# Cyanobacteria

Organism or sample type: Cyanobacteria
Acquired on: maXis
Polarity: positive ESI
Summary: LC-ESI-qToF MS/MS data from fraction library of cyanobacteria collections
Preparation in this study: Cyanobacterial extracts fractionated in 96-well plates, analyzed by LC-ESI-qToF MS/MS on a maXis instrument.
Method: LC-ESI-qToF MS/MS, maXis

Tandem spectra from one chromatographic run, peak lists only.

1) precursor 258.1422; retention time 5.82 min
mass=256.297;height=999
mass=256.266;height=424
mass=238.077;height=268
mass=133.111;height=255
mass=121.108;height=233
mass=187.125;height=233
mass=163.155;height=220
mass=205.142;height=195
mass=150.914;height=190
mass=251.108;height=190
mass=139.111;height=186
mass=191.041;height=182
mass=240.046;height=182
mass=147.985;height=164
mass=119.086;height=160
mass=173.980;height=156
mass=256.052;height=156
mass=195.106;height=151
mass=239.155;height=138

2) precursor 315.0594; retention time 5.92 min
mass=313.205;height=999
mass=283.311;height=513
mass=258.926;height=495
mass=109.105;height=467
mass=239.156;height=467
mass=313.261;height=467
mass=111.114;height=431
mass=186.219;height=431
mass=255.985;height=403
mass=258.277;height=403
mass=257.931;height=385
mass=149.064;height=376
mass=247.122;height=366
mass=270.911;height=366
mass=311.899;height=366
mass=312.258;height=357
mass=202.888;height=339
mass=102.089;height=330
mass=233.110;height=330
mass=222.976;height=321
mass=273.094;height=321

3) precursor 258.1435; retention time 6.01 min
mass=256.300;height=999
mass=256.261;height=250
mass=240.272;height=141
mass=214.914;height=131
mass=122.871;height=76
mass=207.174;height=73
mass=187.171;height=71
mass=202.067;height=68
mass=169.015;height=59

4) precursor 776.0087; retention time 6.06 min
mass=774.434;height=999
mass=774.492;height=576
mass=609.313;height=544
mass=772.498;height=504
mass=439.270;height=472
mass=449.215;height=456
mass=734.430;height=432
mass=729.277;height=416
mass=702.385;height=400
mass=773.496;height=400
mass=293.147;height=376
mass=539.184;height=376
mass=421.269;height=368
mass=600.833;height=368
mass=568.834;height=360
mass=614.723;height=360
mass=502.240;height=352
mass=387.242;height=344
mass=540.905;height=336
mass=226.952;height=320
mass=386.968;height=320
mass=558.373;height=320
mass=253.150;height=312
mass=608.289;height=312
mass=347.200;height=304
mass=415.272;height=304
mass=435.864;height=296
mass=616.940;height=296

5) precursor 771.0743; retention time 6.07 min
mass=767.418;height=999
mass=768.419;height=471
mass=226.950;height=158
mass=524.269;height=125
mass=766.422;height=121
mass=769.249;height=114
mass=558.308;height=108
mass=701.389;height=102
mass=769.420;height=102
mass=417.233;height=99
mass=267.164;height=97
mass=423.111;height=95
mass=638.843;height=91
mass=564.280;height=88
mass=567.258;height=88
mass=399.179;height=84
mass=434.270;height=80
mass=723.419;height=78
mass=320.845;height=76
mass=643.303;height=76
mass=693.398;height=76
mass=768.570;height=76
mass=218.921;height=75
mass=620.579;height=75
mass=691.381;height=75
mass=719.387;height=75
mass=518.271;height=73
mass=134.098;height=71

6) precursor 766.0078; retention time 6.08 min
mass=691.387;height=999
mass=692.387;height=704
mass=626.285;height=461
mass=134.100;height=365
mass=663.393;height=332
mass=290.171;height=324
mass=643.292;height=317
mass=548.304;height=298
mass=433.251;height=295
mass=664.374;height=280
mass=693.355;height=273
mass=693.392;height=269
mass=642.281;height=258
mass=518.252;height=254
mass=660.324;height=225
mass=226.949;height=221
mass=517.230;height=217
mass=356.172;height=210
mass=244.137;height=195
mass=764.398;height=195
mass=599.721;height=192
mass=241.130;height=181
mass=551.280;height=181
mass=640.700;height=181
mass=722.398;height=181
mass=303.212;height=177
mass=434.247;height=177
mass=425.136;height=173

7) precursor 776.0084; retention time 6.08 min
mass=701.385;height=999
mass=564.274;height=597
mass=773.508;height=571
mass=609.297;height=440
mass=732.401;height=440
mass=772.492;height=433
mass=673.383;height=383
mass=483.260;height=333
mass=181.084;height=320
mass=134.096;height=314
mass=565.268;height=301
mass=566.818;height=295
mass=665.730;height=283
mass=415.316;height=270
mass=356.156;height=264
mass=408.241;height=264
mass=418.881;height=264
mass=426.233;height=264
mass=702.378;height=264
mass=269.096;height=258
mass=421.263;height=258
mass=443.256;height=258
mass=719.416;height=258
mass=485.259;height=251
mass=774.407;height=251
mass=293.154;height=245
mass=512.319;height=245
mass=707.360;height=245

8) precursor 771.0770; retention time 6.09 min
mass=767.417;height=999
mass=768.418;height=592
mass=769.428;height=196
mass=693.370;height=94
mass=766.401;height=93
mass=692.385;height=92
mass=694.385;height=55
mass=518.246;height=54
mass=665.403;height=52
mass=134.103;height=45
mass=269.100;height=45
mass=564.284;height=44
mass=282.117;height=41
mass=250.179;height=40
mass=769.260;height=40
mass=643.817;height=39
mass=766.953;height=39
mass=405.214;height=38
mass=605.246;height=38
mass=608.285;height=38
mass=648.720;height=38
mass=190.082;height=37
mass=440.209;height=37
mass=693.481;height=37
mass=723.443;height=37
mass=470.200;height=36
mass=684.772;height=36
mass=356.153;height=35

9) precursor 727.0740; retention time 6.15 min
mass=337.274;height=999
mass=232.928;height=982
mass=707.921;height=929
mass=588.732;height=911
mass=675.202;height=911
mass=723.291;height=877
mass=525.331;height=859
mass=478.261;height=806
mass=449.367;height=772
mass=430.896;height=736
mass=465.237;height=736
mass=448.342;height=719
mass=420.218;height=701
mass=479.284;height=701
mass=588.988;height=701
mass=292.234;height=683
mass=365.818;height=683
mass=725.466;height=683
mass=419.190;height=649
mass=683.096;height=649
mass=356.119;height=614
mass=532.669;height=614
mass=559.253;height=614
mass=628.756;height=614
mass=706.484;height=596
mass=723.507;height=509

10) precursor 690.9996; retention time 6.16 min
mass=288.159;height=999
mass=226.952;height=690
mass=265.120;height=563
mass=444.214;height=536
mass=268.127;height=509
mass=431.256;height=509
mass=449.238;height=509
mass=271.245;height=490
mass=533.933;height=463
mass=635.351;height=454
mass=512.812;height=436
mass=588.355;height=418
mass=308.870;height=409
mass=134.098;height=391
mass=158.962;height=391
mass=289.155;height=372
mass=179.049;height=363
mass=450.255;height=363
mass=445.209;height=354
mass=413.272;height=345
mass=688.380;height=345
mass=490.812;height=336
mass=536.239;height=336
mass=526.221;height=327
mass=687.336;height=318
mass=530.294;height=309
mass=202.081;height=300
mass=553.255;height=263

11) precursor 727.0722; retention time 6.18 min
mass=518.249;height=999
mass=627.868;height=962
mass=111.045;height=944
mass=226.951;height=906
mass=163.038;height=888
mass=375.095;height=870
mass=605.324;height=851
mass=227.946;height=833
mass=529.839;height=740
mass=579.037;height=740
mass=623.895;height=740
mass=643.726;height=703
mass=326.876;height=684
mass=534.968;height=684
mass=725.520;height=666
mass=291.231;height=647
mass=342.837;height=647
mass=463.226;height=647
mass=723.509;height=647
mass=661.429;height=537
mass=596.327;height=481
mass=714.995;height=463

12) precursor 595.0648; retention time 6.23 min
mass=509.269;height=999
mass=319.255;height=882
mass=265.138;height=808
mass=424.316;height=735
mass=501.510;height=720
mass=558.303;height=691
mass=272.207;height=676
mass=319.122;height=676
mass=332.158;height=676
mass=537.093;height=676
mass=247.210;height=661
mass=317.112;height=661
mass=312.167;height=617
mass=313.050;height=617
mass=283.938;height=602
mass=347.167;height=602
mass=575.401;height=588
mass=288.923;height=559
mass=457.870;height=544
mass=226.952;height=514
mass=350.054;height=514
mass=524.293;height=514
mass=593.116;height=514

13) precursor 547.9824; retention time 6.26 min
mass=441.889;height=999
mass=324.843;height=849
mass=272.085;height=832
mass=403.235;height=832
mass=520.199;height=816
mass=529.385;height=766
mass=127.035;height=733
mass=336.262;height=733
mass=476.922;height=716
mass=544.340;height=716
mass=220.948;height=699
mass=500.796;height=699
mass=546.269;height=666
mass=315.177;height=649
mass=214.121;height=633
mass=270.204;height=633
mass=442.333;height=633
mass=530.715;height=599
mass=192.958;height=583
mass=534.426;height=583
mass=546.469;height=583
mass=530.378;height=566
mass=465.236;height=533
mass=415.792;height=516
mass=545.328;height=516
mass=531.356;height=500

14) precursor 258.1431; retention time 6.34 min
mass=190.132;height=999
mass=150.043;height=884
mass=97.062;height=868
mass=153.125;height=851
mass=173.081;height=851
mass=230.248;height=835
mass=179.967;height=803
mass=255.270;height=803
mass=157.116;height=786
mass=249.264;height=770
mass=255.305;height=770
mass=137.102;height=753
mass=240.260;height=753
mass=256.296;height=737
mass=224.155;height=720
mass=215.148;height=704
mass=219.107;height=704
mass=129.991;height=688
mass=152.973;height=688
mass=238.133;height=688
mass=255.951;height=688
mass=181.988;height=672
mass=207.183;height=655
mass=95.050;height=639
mass=218.897;height=639
mass=181.060;height=622

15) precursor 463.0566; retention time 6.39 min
mass=337.164;height=999
mass=235.139;height=785
mass=243.125;height=771
mass=441.471;height=700
mass=397.159;height=671
mass=434.022;height=671
mass=129.991;height=657
mass=146.098;height=657
mass=222.077;height=657
mass=332.953;height=657
mass=336.160;height=642
mass=171.063;height=628
mass=302.932;height=585
mass=333.226;height=571
mass=419.189;height=557
mass=377.192;height=542
mass=394.217;height=542
mass=449.068;height=542
mass=294.140;height=528
mass=301.213;height=528
mass=338.991;height=528
mass=397.869;height=528
mass=404.022;height=528
mass=339.042;height=500

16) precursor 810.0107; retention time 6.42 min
mass=721.386;height=999
mass=739.408;height=999
mass=652.752;height=886
mass=744.367;height=718
mass=433.241;height=703
mass=442.907;height=703
mass=561.341;height=703
mass=640.766;height=689
mass=134.098;height=675
mass=413.261;height=675
mass=670.323;height=675
mass=739.466;height=661
mass=738.395;height=633
mass=472.296;height=619
mass=270.980;height=605
mass=121.075;height=591
mass=383.959;height=591
mass=608.880;height=591
mass=723.399;height=591
mass=806.435;height=591
mass=242.108;height=577
mass=719.828;height=577
mass=210.941;height=562
mass=541.781;height=562
mass=752.479;height=562
mass=774.498;height=562
mass=123.028;height=549
mass=549.320;height=549

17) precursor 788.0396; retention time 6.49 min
mass=134.096;height=999
mass=259.145;height=821
mass=450.236;height=736
mass=192.100;height=563
mass=126.056;height=366
mass=530.319;height=352
mass=164.108;height=348
mass=98.061;height=317
mass=220.098;height=309
mass=222.185;height=303
mass=451.242;height=273
mass=502.325;height=269
mass=531.329;height=222
mass=231.150;height=221
mass=429.275;height=205
mass=241.135;height=169
mass=431.283;height=164
mass=260.149;height=147
mass=243.154;height=129
mass=135.095;height=124
mass=215.152;height=120
mass=411.263;height=120
mass=280.175;height=118
mass=250.181;height=115
mass=430.268;height=110
mass=240.196;height=109
mass=406.249;height=107
mass=452.239;height=107

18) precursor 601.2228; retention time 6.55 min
mass=332.237;height=999
mass=334.237;height=400
mass=268.300;height=230
mass=333.237;height=217
mass=335.246;height=122
mass=198.956;height=98
mass=481.309;height=97
mass=427.936;height=95
mass=210.259;height=93
mass=473.295;height=91
mass=386.987;height=90
mass=584.438;height=88
mass=315.191;height=81
mass=213.083;height=76
mass=270.309;height=76
mass=386.893;height=76
mass=288.923;height=75
mass=509.829;height=69
mass=566.885;height=69
mass=268.330;height=68
mass=331.230;height=68
mass=576.206;height=68
mass=171.994;height=66
mass=287.076;height=66
mass=583.462;height=66
mass=362.836;height=64
mass=598.421;height=64
mass=117.096;height=63

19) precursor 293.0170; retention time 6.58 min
mass=160.133;height=999
mass=273.220;height=897
mass=149.023;height=784
mass=181.048;height=766
mass=225.124;height=616
mass=257.960;height=588
mass=92.097;height=504
mass=213.109;height=476
mass=161.135;height=467
mass=252.024;height=439
mass=275.216;height=392
mass=250.973;height=383
mass=291.191;height=383
mass=142.122;height=373
mass=169.160;height=336

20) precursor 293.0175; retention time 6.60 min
mass=160.134;height=999
mass=273.212;height=388
mass=149.025;height=333
mass=291.160;height=234
mass=142.124;height=209
mass=158.117;height=199
mass=226.952;height=194
mass=254.078;height=189
mass=161.133;height=174
mass=216.926;height=174

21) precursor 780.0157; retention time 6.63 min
mass=691.378;height=999
mass=548.308;height=741
mass=709.382;height=501
mass=656.302;height=458
mass=692.388;height=447
mass=710.399;height=447
mass=663.394;height=427
mass=433.246;height=384
mass=549.313;height=357
mass=640.308;height=313
mass=693.380;height=237
mass=134.098;height=218
mass=411.266;height=212
mass=641.304;height=201
mass=657.311;height=199
mass=371.171;height=191
mass=771.835;height=191
mass=568.265;height=185
mass=778.418;height=185
mass=434.250;height=182
mass=623.339;height=177
mass=567.247;height=174
mass=242.080;height=172
mass=457.184;height=166
mass=736.428;height=158
mass=442.211;height=155
mass=585.262;height=155
mass=303.226;height=150

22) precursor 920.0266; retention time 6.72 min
mass=226.949;height=999
mass=849.514;height=858
mass=175.174;height=788
mass=768.465;height=774
mass=652.319;height=732
mass=768.421;height=732
mass=854.584;height=718
mass=556.296;height=675
mass=833.440;height=661
mass=724.338;height=648
mass=554.317;height=619
mass=678.994;height=619
mass=714.901;height=619
mass=458.884;height=591
mass=566.970;height=591
mass=810.690;height=591
mass=609.264;height=577
mass=903.479;height=577
mass=300.988;height=563
mass=545.013;height=563
mass=790.989;height=563
mass=833.693;height=535
mass=514.960;height=521
mass=606.005;height=521
mass=809.868;height=521
mass=842.803;height=521
mass=917.567;height=521
mass=677.997;height=507

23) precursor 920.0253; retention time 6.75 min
mass=475.853;height=999
mass=848.513;height=919
mass=706.391;height=825
mass=156.986;height=809
mass=158.965;height=729
mass=392.815;height=729
mass=329.104;height=713
mass=226.947;height=698
mass=799.441;height=698
mass=811.812;height=666
mass=828.581;height=666
mass=488.865;height=650
mass=891.500;height=650
mass=357.130;height=634
mass=864.387;height=634
mass=513.250;height=618
mass=893.968;height=618
mass=850.557;height=602
mass=574.988;height=586
mass=594.721;height=586
mass=620.901;height=586
mass=884.745;height=586
mass=294.938;height=571
mass=356.146;height=571
mass=606.912;height=571
mass=835.027;height=571
mass=235.129;height=555
mass=362.931;height=555

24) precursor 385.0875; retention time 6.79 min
mass=258.105;height=999
mass=371.221;height=982
mass=142.994;height=894
mass=344.188;height=894
mass=383.298;height=876
mass=254.907;height=859
mass=177.137;height=842
mass=342.179;height=842
mass=382.280;height=842
mass=230.033;height=771
mass=100.077;height=736
mass=371.267;height=736
mass=265.245;height=701
mass=101.003;height=683
mass=120.981;height=648
mass=341.193;height=631

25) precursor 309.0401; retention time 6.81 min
mass=221.150;height=999
mass=266.169;height=828
mass=193.090;height=802
mass=175.032;height=683
mass=199.861;height=683
mass=307.162;height=592
mass=288.108;height=578
mass=181.154;height=565
mass=180.145;height=526
mass=130.077;height=513
mass=289.173;height=513
mass=219.218;height=500
mass=270.915;height=500
mass=219.899;height=486
mass=293.290;height=486
mass=307.228;height=486
mass=213.106;height=473
mass=159.135;height=460

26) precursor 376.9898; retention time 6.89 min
mass=309.204;height=999
mass=310.206;height=268
mass=375.252;height=129
mass=311.209;height=95
mass=325.159;height=48
mass=331.201;height=47
mass=188.953;height=46
mass=149.025;height=45
mass=201.073;height=42
mass=311.134;height=40
mass=231.097;height=34
mass=312.360;height=34
mass=316.224;height=34
mass=375.127;height=34
mass=273.206;height=33
mass=219.076;height=32
mass=202.058;height=30

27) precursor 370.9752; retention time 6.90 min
mass=309.204;height=999
mass=310.207;height=327
mass=311.216;height=115
mass=144.146;height=95
mass=329.219;height=93
mass=343.197;height=92
mass=324.326;height=82
mass=191.184;height=76
mass=300.957;height=70
mass=315.163;height=67
mass=127.007;height=65
mass=324.180;height=65
mass=327.229;height=64
mass=369.292;height=64
mass=227.136;height=62
mass=341.935;height=62
mass=215.054;height=60
mass=251.080;height=60
mass=145.012;height=59
mass=369.382;height=59
mass=369.417;height=59
mass=354.383;height=57
mass=368.423;height=57
mass=369.239;height=56
mass=258.940;height=54
mass=350.256;height=53

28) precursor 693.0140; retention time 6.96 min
mass=290.176;height=999
mass=202.083;height=692
mass=226.951;height=582
mass=260.877;height=440
mass=451.258;height=440
mass=554.866;height=433
mass=187.062;height=417
mass=409.235;height=417
mass=148.965;height=409
mass=631.780;height=409
mass=651.100;height=409
mass=652.675;height=409
mass=446.219;height=385
mass=291.169;height=362
mass=310.223;height=354
mass=326.211;height=354
mass=423.943;height=354
mass=553.273;height=354
mass=403.186;height=338
mass=447.231;height=338
mass=232.983;height=330
mass=265.112;height=315
mass=487.225;height=315
mass=557.023;height=315
mass=286.904;height=307
mass=413.268;height=307
mass=542.874;height=307
mass=598.718;height=307

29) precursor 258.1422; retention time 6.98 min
mass=256.264;height=999
mass=191.961;height=826
mass=150.118;height=679
mass=256.299;height=626
mass=238.225;height=600
mass=232.063;height=586
mass=136.002;height=546
mass=240.266;height=546
mass=189.087;height=520
mass=178.943;height=506
mass=223.170;height=506
mass=219.899;height=480
mass=237.022;height=466
mass=189.166;height=453

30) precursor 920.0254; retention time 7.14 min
mass=226.950;height=999
mass=129.987;height=589
mass=107.976;height=444
mass=844.405;height=435
mass=144.060;height=384
mass=472.767;height=376
mass=582.712;height=359
mass=804.357;height=350
mass=158.960;height=341
mass=481.174;height=324
mass=780.441;height=324
mass=292.963;height=316
mass=785.330;height=316
mass=918.431;height=316
mass=468.213;height=307
mass=657.969;height=307
mass=677.968;height=307
mass=832.815;height=299
mass=917.524;height=290
